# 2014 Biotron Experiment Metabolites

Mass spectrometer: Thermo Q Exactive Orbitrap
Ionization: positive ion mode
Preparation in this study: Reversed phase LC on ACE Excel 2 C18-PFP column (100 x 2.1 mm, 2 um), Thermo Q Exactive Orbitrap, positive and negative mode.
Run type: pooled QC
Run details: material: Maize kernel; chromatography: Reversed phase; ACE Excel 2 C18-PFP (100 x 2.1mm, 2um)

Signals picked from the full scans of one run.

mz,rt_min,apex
225.0347,0.86,2.2e5
184.9857,0.86,2.0e5
126.9984,0.86,2.0e5
70.0134,0.86,1.8e5
337.1101,0.86,1.7e5
99.0039,0.86,1.5e5
199.0250,0.86,1.4e5
208.0304,0.86,1.4e5
190.9716,0.86,1.1e5
130.9654,0.86,1.1e5
120.0240,0.86,8.8e4
323.0736,0.86,8.0e4
105.1044,0.87,9.7e5
79.0186,0.87,8.4e5
281.0705,0.87,7.7e5
159.0512,0.87,7.6e5
439.1419,0.87,6.5e5
282.0779,0.87,5.1e5
166.0863,0.87,4.6e5
262.1035,0.87,3.7e5
178.0710,0.87,3.4e5
235.0921,0.87,3.2e5
434.1881,0.87,3.1e5
564.2134,0.87,2.0e5
455.1162,0.87,1.9e5
94.0658,0.87,1.8e5
140.0329,0.87,1.5e5
302.1440,0.87,1.3e5
177.0870,0.87,1.1e5
99.0559,0.87,8.2e5
475.1778,0.87,7.5e5
168.9895,0.87,5.7e5
310.1130,0.87,4.9e5
404.0247,0.87,3.7e5
417.1597,0.87,1.4e5
177.1232,0.87,1.2e5
489.1929,0.88,8.0e5
298.0965,0.88,6.8e5
200.0760,0.88,5.3e5
255.1074,0.88,3.6e5
114.0555,0.88,3.4e5
139.0391,0.88,2.5e5
157.0497,0.88,2.3e5
110.0605,0.88,2.1e5
150.9792,0.88,1.7e5
386.1654,0.88,1.5e5
103.0622,0.88,1.4e5
405.0088,0.88,7.7e5
182.0483,0.88,7.0e5
652.2294,0.88,6.1e5
543.1308,0.88,5.4e5
476.1959,0.88,5.3e5
112.0508,0.88,5.1e5
689.2102,0.88,4.8e5
594.2228,0.88,3.8e5
133.0497,0.88,3.1e5
115.0869,0.88,2.8e5
266.1233,0.88,2.8e5
91.0396,0.88,2.6e5
441.0999,0.88,2.3e5
374.1656,0.88,2.2e5
472.1658,0.88,2.1e5
238.0919,0.88,2.1e5
638.2125,0.88,1.9e5
93.0552,0.88,1.9e5
282.1183,0.88,1.7e5
144.0656,0.89,1.3e6
148.0965,0.89,1.3e6
276.1189,0.89,1.2e6
159.0651,0.89,1.1e6
117.0550,0.89,1.1e6
179.0483,0.89,1.0e6
428.0361,0.89,1.0e6
101.0603,0.89,9.8e5
253.0704,0.89,8.9e5
347.0942,0.89,8.0e5
186.0761,0.89,8.0e5
187.1075,0.89,7.7e5
235.1288,0.89,7.6e5
247.0809,0.89,6.8e5
117.0680,0.89,5.7e5
487.1650,0.89,5.0e5
81.0342,0.89,4.9e5
229.0706,0.89,4.8e5
223.0600,0.89,4.7e5
384.1495,0.89,4.4e5
684.2545,0.89,4.3e5
211.0600,0.89,4.2e5
241.0707,0.89,4.1e5
521.1652,0.89,3.8e5
295.1023,0.89,3.7e5
101.0239,0.89,3.2e5
251.0756,0.89,3.0e5
423.0897,0.89,2.9e5
192.1232,0.89,2.8e5
193.0709,0.89,2.7e5
180.0325,0.89,2.6e5
181.0495,0.89,2.6e5
590.0889,0.89,2.5e5
123.5945,0.89,2.5e5
